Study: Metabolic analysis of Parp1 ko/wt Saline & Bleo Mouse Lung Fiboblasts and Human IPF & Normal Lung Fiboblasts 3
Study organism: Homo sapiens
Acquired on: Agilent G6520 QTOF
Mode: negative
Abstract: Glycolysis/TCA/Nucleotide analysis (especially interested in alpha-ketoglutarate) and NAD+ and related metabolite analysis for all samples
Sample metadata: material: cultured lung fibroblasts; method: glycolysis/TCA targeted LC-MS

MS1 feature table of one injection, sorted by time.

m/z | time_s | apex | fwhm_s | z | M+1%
153.030 | 296 | 1.3e3 | 12 | - | -
447.133 | 296 | 1.3e3 | 45 | - | -
101.023 | 296 | 7.8e2 | 13 | - | -
181.066 | 297 | 7.4e2 | 5 | - | -
558.294 | 297 | 6.7e2 | 29 | - | -
252.204 | 298 | 6.4e2 | 36 | - | -
271.230 | 299 | 1.0e3 | 12 | - | -
198.072 | 299 | 6.0e2 | 9 | - | -
174.991 | 300 | 9.4e2 | 72 | - | -
863.560 | 300 | 8.8e2 | 52 | - | -
999.016 | 300 | 8.7e2 | 48 | - | -
1006.977 | 300 | 6.6e2 | 14 | - | -
507.269 | 301 | 9.7e2 | 11 | 1 | 50
181.067 | 301 | 7.5e2 | 13 | - | -
263.045 | 301 | 5.9e2 | 19 | - | -
1008.014 | 302 | 8.4e2 | 8 | - | -
223.171 | 302 | 7.6e2 | 7 | - | -
387.019 | 302 | 7.1e2 | 11 | - | -
1034.990 | 302 | 7.0e2 | 119 | - | -
225.080 | 302 | 5.8e2 | 10 | - | -
195.139 | 302 | 5.8e2 | 17 | - | -
305.019 | 303 | 1.1e3 | 47 | - | -
243.196 | 303 | 9.9e2 | 17 | - | -
152.035 | 303 | 7.8e2 | 15 | - | -
271.086 | 303 | 7.6e2 | 26 | - | -
319.227 | 303 | 6.4e2 | 26 | - | -
225.185 | 304 | 1.0e3 | 38 | - | -
510.290 | 304 | 1.0e3 | 53 | - | -
377.086 | 304 | 8.8e2 | 29 | - | -
166.052 | 304 | 7.5e2 | 6 | - | -
223.168 | 305 | 1.2e3 | 41 | - | -
342.158 | 306 | 1.0e3 | 7 | - | -
176.987 | 307 | 9.7e2 | 8 | - | -
154.945 | 307 | 9.3e2 | 24 | - | -
298.994 | 307 | 7.0e2 | 11 | - | -
559.303 | 307 | 6.3e2 | 39 | - | -
684.604 | 308 | 8.8e2 | 40 | 1 | 65
483.271 | 308 | 7.0e2 | 12 | - | -
122.057 | 308 | 5.7e2 | 26 | - | -
239.124 | 309 | 1.3e3 | 28 | - | -
507.274 | 310 | 1.4e3 | 19 | - | -
698.622 | 310 | 7.9e2 | 38 | - | -
257.235 | 311 | 8.8e2 | 17 | - | -
212.084 | 311 | 8.3e2 | 9 | - | -
218.034 | 311 | 8.1e2 | 15 | - | -
748.529 | 311 | 7.5e2 | 11 | - | -
959.488 | 311 | 5.9e2 | 8 | - | -
533.289 | 312 | 7.3e2 | 16 | - | -
229.193 | 312 | 7.0e2 | 12 | - | -
269.235 | 313 | 1.6e3 | 7 | - | -
686.607 | 313 | 5.6e2 | 18 | - | -
150.933 | 314 | 9.1e2 | 24 | - | -
299.004 | 314 | 8.7e2 | 14 | - | -
593.974 | 314 | 7.8e2 | 10 | - | -
395.150 | 314 | 5.7e2 | 14 | - | -
357.929 | 315 | 1.3e3 | 5 | - | -
603.959 | 315 | 9.9e2 | 53 | - | -
345.009 | 315 | 7.8e2 | 17 | - | -
469.947 | 315 | 6.7e2 | 31 | - | -
355.055 | 315 | 6.6e2 | 8 | - | -
271.085 | 315 | 6.6e2 | 20 | - | -
417.073 | 315 | 6.5e2 | 24 | - | -
262.062 | 315 | 6.5e2 | 16 | - | -
250.185 | 316 | 7.9e2 | 12 | - | -
152.040 | 317 | 8.8e2 | 12 | - | -
507.269 | 318 | 1.2e3 | 41 | - | -
242.215 | 318 | 9.4e2 | 14 | - | -
225.078 | 318 | 7.2e2 | 8 | - | -
177.041 | 318 | 6.9e2 | 29 | - | -
215.163 | 318 | 6.3e2 | 23 | - | -
271.230 | 318 | 6.3e2 | 5 | - | -
255.375 | 318 | 6.1e2 | 28 | - | -
235.179 | 319 | 1.2e3 | 59 | - | -
116.169 | 319 | 9.7e2 | 96 | - | -
483.274 | 319 | 6.2e2 | 9 | - | -
325.184 | 320 | 6.2e2 | 25 | - | -
244.063 | 321 | 1.2e3 | 60 | - | -
187.098 | 321 | 6.1e2 | 12 | - | -
529.257 | 322 | 8.5e2 | 43 | - | -
309.170 | 322 | 8.4e2 | 24 | - | -
248.043 | 322 | 8.0e2 | 25 | - | -
208.069 | 324 | 1.2e3 | 12 | - | -
277.019 | 324 | 1.0e3 | 16 | - | -
130.190 | 324 | 9.7e2 | 14 | - | -
773.536 | 324 | 7.6e2 | 6 | 1 | 65
181.004 | 324 | 6.5e2 | 5 | - | -
593.981 | 324 | 5.8e2 | 20 | - | -
121.032 | 325 | 1.3e3 | 37 | - | -
447.137 | 325 | 9.1e2 | 13 | - | -
242.175 | 325 | 7.7e2 | 8 | - | -
863.554 | 325 | 6.4e2 | 19 | - | -
183.004 | 326 | 1.2e3 | 18 | - | -
371.061 | 327 | 9.7e2 | 18 | - | -
297.240 | 327 | 8.3e2 | 9 | - | -
223.023 | 328 | 8.6e2 | 22 | - | -
311.165 | 329 | 1.1e3 | 8 | - | -
112.985 | 329 | 9.9e2 | 30 | - | -
371.057 | 329 | 9.3e2 | 21 | - | -
1007.990 | 329 | 9.0e2 | 15 | - | -
285.266 | 329 | 5.8e2 | 12 | - | -
433.328 | 330 | 8.8e2 | 63 | 1 | 43
113.022 | 331 | 1.1e3 | 37 | - | -
698.616 | 331 | 8.6e2 | 18 | - | -
152.040 | 331 | 6.3e2 | 8 | - | -
296.134 | 332 | 1.1e3 | 16 | - | -
176.044 | 334 | 1.4e3 | 166 | - | -
277.024 | 334 | 1.2e3 | 6 | - | -
244.138 | 334 | 1.2e3 | 21 | - | -
344.132 | 334 | 7.7e2 | 17 | - | -
483.265 | 335 | 1.0e3 | 22 | - | -
214.189 | 336 | 1.0e3 | 20 | - | -
484.178 | 336 | 8.1e2 | 19 | - | -
265.150 | 336 | 5.9e2 | 6 | - | -
249.973 | 337 | 5.8e2 | 41 | - | -
136.891 | 338 | 1.0e3 | 5 | - | -
969.008 | 338 | 8.6e2 | 13 | - | -
296.137 | 338 | 7.1e2 | 24 | - | -
1034.996 | 338 | 6.8e2 | 37 | - | -
198.072 | 338 | 6.2e2 | 33 | - | -
417.073 | 338 | 5.8e2 | 49 | - | -
483.274 | 339 | 7.7e2 | 11 | - | -
146.079 | 339 | 7.1e2 | 13 | - | -
994.029 | 339 | 6.9e2 | 79 | - | -
242.177 | 339 | 6.3e2 | 10 | - | -
187.100 | 339 | 6.1e2 | 9 | - | -
1006.977 | 339 | 6.0e2 | 30 | - | -
286.104 | 339 | 5.6e2 | 13 | - | -
154.946 | 340 | 9.2e2 | 41 | - | -
773.533 | 341 | 8.5e2 | 12 | 1 | 39
298.997 | 341 | 8.3e2 | 7 | - | -
376.143 | 341 | 6.4e2 | 7 | - | -
161.043 | 342 | 6.1e2 | 18 | - | -
267.159 | 342 | 5.7e2 | 15 | - | -
303.229 | 343 | 1.3e3 | 17 | - | -
208.073 | 343 | 1.1e3 | 10 | - | -
482.288 | 343 | 7.9e2 | 47 | - | -
277.020 | 344 | 1.3e3 | 22 | - | -
228.205 | 344 | 8.2e2 | 12 | - | -
999.026 | 344 | 7.0e2 | 9 | - | -
149.041 | 344 | 6.2e2 | 14 | - | -
309.171 | 345 | 8.2e2 | 28 | - | -
357.930 | 345 | 6.5e2 | 17 | - | -
215.164 | 345 | 6.4e2 | 16 | - | -
469.943 | 345 | 6.1e2 | 53 | - | -
311.169 | 346 | 1.1e3 | 32 | - | -
684.604 | 346 | 1.1e3 | 88 | - | -
282.251 | 346 | 8.8e2 | 17 | - | -
92.927 | 346 | 8.4e2 | 16 | - | -
200.173 | 346 | 7.2e2 | 55 | - | -
152.929 | 346 | 6.6e2 | 16 | - | -
329.149 | 347 | 8.5e2 | 27 | - | -
174.991 | 348 | 9.1e2 | 7 | - | -
182.007 | 349 | 6.6e2 | 33 | - | -
269.236 | 350 | 8.8e2 | 8 | - | -
297.246 | 350 | 6.2e2 | 10 | - | -
300.204 | 350 | 5.7e2 | 11 | - | -
208.934 | 351 | 6.1e2 | 32 | - | -
248.043 | 352 | 1.2e3 | 18 | - | -
347.010 | 352 | 9.2e2 | 56 | - | -
593.973 | 352 | 6.8e2 | 26 | - | -
828.980 | 352 | 6.3e2 | 9 | - | -
176.042 | 353 | 1.3e3 | 10 | - | -
344.138 | 353 | 1.0e3 | 15 | - | -
269.243 | 353 | 8.8e2 | 9 | - | -
828.989 | 353 | 7.5e2 | 37 | - | -
262.058 | 354 | 9.6e2 | 8 | - | -
344.132 | 354 | 9.4e2 | 12 | - | -
325.021 | 355 | 6.6e2 | 11 | - | -
274.051 | 356 | 7.9e2 | 20 | - | -
263.050 | 357 | 1.0e3 | 36 | - | -
433.331 | 357 | 9.6e2 | 31 | - | -
339.027 | 358 | 9.3e2 | 6 | - | -
131.087 | 358 | 8.4e2 | 18 | - | -
187.097 | 358 | 6.1e2 | 18 | - | -
884.011 | 359 | 6.3e2 | 13 | - | -
301.211 | 359 | 6.0e2 | 13 | - | -
171.100 | 360 | 8.8e2 | 27 | - | -
968.995 | 360 | 6.7e2 | 27 | - | -
345.011 | 360 | 6.3e2 | 24 | - | -
221.151 | 360 | 5.8e2 | 5 | - | -
294.176 | 361 | 1.1e3 | 36 | - | -
152.935 | 361 | 6.0e2 | 12 | - | -
265.152 | 361 | 5.8e2 | 15 | - | -
244.137 | 362 | 1.4e3 | 38 | - | -
698.621 | 362 | 8.2e2 | 56 | 1 | 59
265.147 | 362 | 6.3e2 | 11 | - | -
994.034 | 362 | 6.0e2 | 9 | - | -
1010.027 | 362 | 5.7e2 | 18 | - | -
216.035 | 363 | 8.9e2 | 22 | - | -
318.060 | 364 | 1.3e3 | 40 | - | -
509.288 | 364 | 5.7e2 | 8 | - | -
172.957 | 365 | 1.5e3 | 54 | - | -
213.182 | 365 | 9.8e2 | 15 | - | -
344.137 | 365 | 8.5e2 | 5 | - | -
225.079 | 365 | 5.9e2 | 13 | - | -
271.081 | 366 | 7.7e2 | 8 | - | -
267.228 | 366 | 5.9e2 | 7 | - | -
121.033 | 367 | 1.1e3 | 8 | - | -
174.990 | 367 | 1.0e3 | 17 | - | -
209.076 | 367 | 9.0e2 | 14 | - | -
969.007 | 367 | 6.8e2 | 11 | - | -
353.048 | 367 | 6.7e2 | 8 | - | -
274.051 | 368 | 8.4e2 | 27 | - | -
277.019 | 368 | 6.8e2 | 5 | - | -
1031.016 | 369 | 9.2e2 | 63 | - | -
269.242 | 369 | 8.6e2 | 7 | - | -
429.006 | 369 | 5.7e2 | 28 | - | -
311.166 | 370 | 9.6e2 | 8 | - | -
138.018 | 370 | 7.7e2 | 8 | - | -
142.062 | 370 | 6.6e2 | 13 | - | -
279.229 | 371 | 8.8e2 | 6 | - | -
482.295 | 372 | 7.4e2 | 7 | - | -
250.039 | 372 | 6.7e2 | 13 | - | -
766.532 | 372 | 5.7e2 | 54 | - | -
176.042 | 373 | 1.4e3 | 12 | - | -
344.133 | 373 | 7.4e2 | 17 | - | -
262.057 | 374 | 9.9e2 | 49 | - | -
388.821 | 374 | 6.5e2 | 53 | - | -
242.080 | 374 | 6.0e2 | 23 | - | -
858.970 | 374 | 5.7e2 | 18 | - | -
203.212 | 375 | 8.3e2 | 28 | - | -
242.175 | 375 | 8.2e2 | 30 | - | -
1034.987 | 375 | 8.0e2 | 52 | - | -
246.071 | 375 | 7.1e2 | 22 | - | -
172.142 | 375 | 5.7e2 | 18 | - | -
1062.017 | 376 | 1.0e3 | 114 | - | -
935.965 | 376 | 9.3e2 | 14 | - | -
154.946 | 376 | 8.6e2 | 17 | - | -
357.929 | 376 | 8.0e2 | 35 | - | -
982.310 | 376 | 6.6e2 | 15 | - | -
994.023 | 376 | 5.8e2 | 16 | - | -
172.959 | 377 | 1.4e3 | 38 | - | -
248.042 | 377 | 1.3e3 | 59 | - | -
305.020 | 377 | 1.1e3 | 35 | - | -
968.993 | 377 | 7.0e2 | 13 | - | -
271.087 | 377 | 6.5e2 | 8 | - | -
387.018 | 377 | 6.4e2 | 26 | - | -
481.965 | 377 | 5.6e2 | 22 | - | -
223.025 | 378 | 1.1e3 | 7 | - | -
269.248 | 378 | 1.0e3 | 13 | - | -
299.069 | 379 | 6.7e2 | 10 | - | -
222.030 | 380 | 7.1e2 | 38 | - | -
376.141 | 380 | 6.5e2 | 38 | - | -
253.132 | 381 | 1.1e3 | 11 | - | -
235.179 | 381 | 1.0e3 | 68 | - | -
250.036 | 381 | 5.8e2 | 23 | - | -
248.046 | 382 | 1.2e3 | 8 | - | -
239.072 | 382 | 8.5e2 | 11 | - | -
174.992 | 382 | 8.1e2 | 13 | - | -
213.186 | 382 | 7.7e2 | 9 | - | -
796.020 | 383 | 1.0e3 | 137 | - | -
292.074 | 383 | 6.4e2 | 11 | - | -
311.168 | 384 | 1.0e3 | 23 | - | -
271.082 | 384 | 8.2e2 | 6 | - | -
780.020 | 385 | 9.1e2 | 14 | - | -
151.052 | 385 | 7.6e2 | 9 | - | -
263.051 | 386 | 1.4e3 | 27 | - | -
121.032 | 386 | 1.3e3 | 41 | - | -
138.019 | 386 | 1.1e3 | 21 | - | -
213.183 | 386 | 6.5e2 | 7 | - | -
177.039 | 387 | 9.3e2 | 19 | - | -
329.150 | 387 | 8.7e2 | 38 | - | -
325.018 | 388 | 1.1e3 | 52 | - | -
271.226 | 388 | 6.8e2 | 32 | - | -
423.088 | 388 | 6.4e2 | 25 | - | -
249.972 | 388 | 6.0e2 | 17 | - | -
136.890 | 389 | 1.2e3 | 5 | - | -
279.232 | 389 | 8.5e2 | 26 | - | -
205.084 | 389 | 7.6e2 | 43 | - | -
339.030 | 390 | 1.1e3 | 15 | - | -
174.990 | 390 | 9.9e2 | 11 | - | -
379.083 | 390 | 9.8e2 | 50 | - | -
150.934 | 390 | 9.0e2 | 67 | - | -
969.005 | 390 | 7.4e2 | 7 | - | -
246.071 | 390 | 5.8e2 | 7 | - | -
166.076 | 391 | 1.1e3 | 73 | - | -
274.054 | 391 | 8.8e2 | 7 | - | -
766.532 | 391 | 7.6e2 | 28 | - | -
277.028 | 391 | 6.2e2 | 8 | - | -
387.008 | 392 | 5.7e2 | 9 | - | -
242.082 | 393 | 1.0e3 | 5 | - | -
345.090 | 393 | 9.3e2 | 37 | - | -
709.941 | 393 | 6.8e2 | 114 | - | -
316.063 | 393 | 6.2e2 | 29 | - | -
152.932 | 393 | 6.2e2 | 32 | - | -
131.086 | 393 | 5.7e2 | 18 | - | -
150.041 | 394 | 1.6e3 | 93 | - | -
347.008 | 394 | 8.3e2 | 27 | - | -
203.211 | 395 | 6.6e2 | 19 | - | -
698.623 | 395 | 6.0e2 | 13 | - | -
265.148 | 395 | 5.8e2 | 8 | - | -
316.059 | 395 | 5.8e2 | 13 | - | -
269.243 | 397 | 9.4e2 | 5 | - | -
242.076 | 397 | 7.3e2 | 8 | - | -
242.178 | 398 | 7.5e2 | 8 | - | -
417.076 | 398 | 7.2e2 | 8 | - | -
968.988 | 398 | 5.8e2 | 10 | - | -
481.959 | 399 | 6.4e2 | 16 | - | -
138.019 | 400 | 1.2e3 | 25 | - | -
246.074 | 400 | 7.8e2 | 37 | - | -
376.143 | 401 | 8.2e2 | 21 | - | -
222.028 | 401 | 7.5e2 | 14 | - | -
341.013 | 402 | 6.4e2 | 14 | - | -
149.046 | 403 | 1.6e3 | 72 | - | -
171.102 | 404 | 7.9e2 | 11 | - | -
277.026 | 404 | 6.1e2 | 13 | - | -
263.053 | 405 | 1.2e3 | 48 | - | -
884.005 | 405 | 7.7e2 | 156 | - | -
828.988 | 405 | 6.5e2 | 48 | - | -
327.015 | 405 | 5.9e2 | 28 | - | -
339.032 | 406 | 1.0e3 | 34 | - | -
253.130 | 406 | 9.7e2 | 15 | - | -
274.051 | 406 | 9.1e2 | 61 | - | -
292.074 | 406 | 8.5e2 | 18 | - | -
223.024 | 406 | 8.5e2 | 7 | - | -
279.232 | 406 | 7.5e2 | 41 | - | -
603.962 | 406 | 6.3e2 | 34 | - | -
289.108 | 406 | 6.1e2 | 6 | - | -
213.962 | 406 | 5.9e2 | 35 | - | -
213.183 | 406 | 5.7e2 | 6 | - | -
693.972 | 407 | 9.9e2 | 17 | - | -
183.005 | 407 | 7.9e2 | 52 | - | -
347.006 | 408 | 7.9e2 | 11 | - | -
187.100 | 408 | 6.2e2 | 11 | - | -
286.103 | 408 | 6.1e2 | 18 | - | -
316.111 | 408 | 6.0e2 | 21 | - | -
311.163 | 410 | 9.3e2 | 13 | - | -
423.091 | 410 | 6.7e2 | 9 | - | -
209.069 | 410 | 5.8e2 | 17 | - | -
113.022 | 411 | 6.8e2 | 43 | - | -
225.079 | 411 | 6.8e2 | 13 | - | -
242.173 | 412 | 6.8e2 | 17 | - | -
345.008 | 412 | 6.2e2 | 11 | - | -
390.148 | 412 | 6.1e2 | 10 | - | -
246.075 | 412 | 5.6e2 | 14 | - | -
242.080 | 413 | 8.9e2 | 36 | - | -
129.052 | 413 | 8.0e2 | 9 | - | -
269.244 | 414 | 8.5e2 | 23 | - | -
222.028 | 415 | 7.4e2 | 13 | - | -
265.146 | 415 | 7.0e2 | 11 | - | -
142.021 | 415 | 5.8e2 | 58 | - | -
292.070 | 416 | 8.0e2 | 23 | - | -
154.946 | 417 | 9.0e2 | 37 | - | -
262.059 | 417 | 7.9e2 | 25 | - | -
271.083 | 418 | 6.6e2 | 7 | - | -
299.001 | 419 | 9.4e2 | 24 | - | -
235.177 | 420 | 9.3e2 | 8 | - | -
347.008 | 420 | 8.5e2 | 14 | - | -
151.045 | 420 | 7.8e2 | 28 | - | -
709.937 | 420 | 6.0e2 | 17 | - | -
897.018 | 422 | 1.3e3 | 30 | - | -
882.988 | 422 | 5.6e2 | 26 | - | -
121.030 | 423 | 1.5e3 | 10 | - | -
253.216 | 423 | 1.3e3 | 64 | - | -
116.972 | 423 | 1.3e3 | 22 | - | -
698.621 | 423 | 7.2e2 | 44 | - | -
357.926 | 423 | 7.0e2 | 6 | - | -
129.052 | 424 | 1.2e3 | 6 | - | -
158.126 | 424 | 1.1e3 | 41 | - | -
325.012 | 424 | 8.6e2 | 19 | - | -
117.071 | 424 | 5.8e2 | 8 | - | -
208.071 | 425 | 1.3e3 | 126 | - | -
271.087 | 425 | 7.9e2 | 7 | - | -
276.048 | 425 | 6.5e2 | 5 | - | -
177.039 | 425 | 6.4e2 | 20 | - | -
136.030 | 426 | 8.6e2 | 16 | - | -
113.020 | 426 | 8.4e2 | 29 | - | -
311.168 | 427 | 8.1e2 | 16 | - | -
209.067 | 427 | 6.1e2 | 10 | - | -
345.086 | 429 | 7.1e2 | 6 | - | -
152.932 | 430 | 6.7e2 | 26 | - | -
481.968 | 430 | 6.1e2 | 17 | - | -
785.976 | 432 | 1.2e3 | 11 | - | -
1007.999 | 432 | 1.1e3 | 75 | - | -
171.101 | 432 | 1.1e3 | 25 | - | -
999.016 | 432 | 9.9e2 | 39 | - | -
347.010 | 432 | 9.2e2 | 13 | - | -
593.976 | 432 | 8.3e2 | 36 | - | -
223.021 | 432 | 6.4e2 | 24 | - | -
866.996 | 432 | 5.7e2 | 12 | - | -
136.891 | 433 | 9.1e2 | 52 | - | -
185.151 | 433 | 8.4e2 | 16 | - | -
994.029 | 433 | 6.5e2 | 74 | - | -
250.037 | 433 | 6.0e2 | 10 | - | -
693.970 | 434 | 1.2e3 | 132 | - | -
481.963 | 434 | 6.8e2 | 42 | - | -
176.990 | 435 | 1.1e3 | 10 | - | -
289.105 | 435 | 7.8e2 | 26 | - | -
339.028 | 435 | 6.7e2 | 12 | - | -
715.970 | 436 | 1.4e3 | 25 | - | -
1046.006 | 436 | 1.2e3 | 30 | - | -
183.006 | 436 | 1.2e3 | 21 | - | -
978.975 | 436 | 1.2e3 | 119 | - | -
176.988 | 436 | 1.1e3 | 91 | - | -
151.050 | 436 | 1.0e3 | 9 | - | -
150.934 | 436 | 9.7e2 | 33 | - | -
968.995 | 436 | 9.2e2 | 33 | - | -
999.021 | 436 | 8.6e2 | 18 | - | -
345.014 | 436 | 7.5e2 | 12 | - | -
840.005 | 436 | 6.2e2 | 74 | - | -
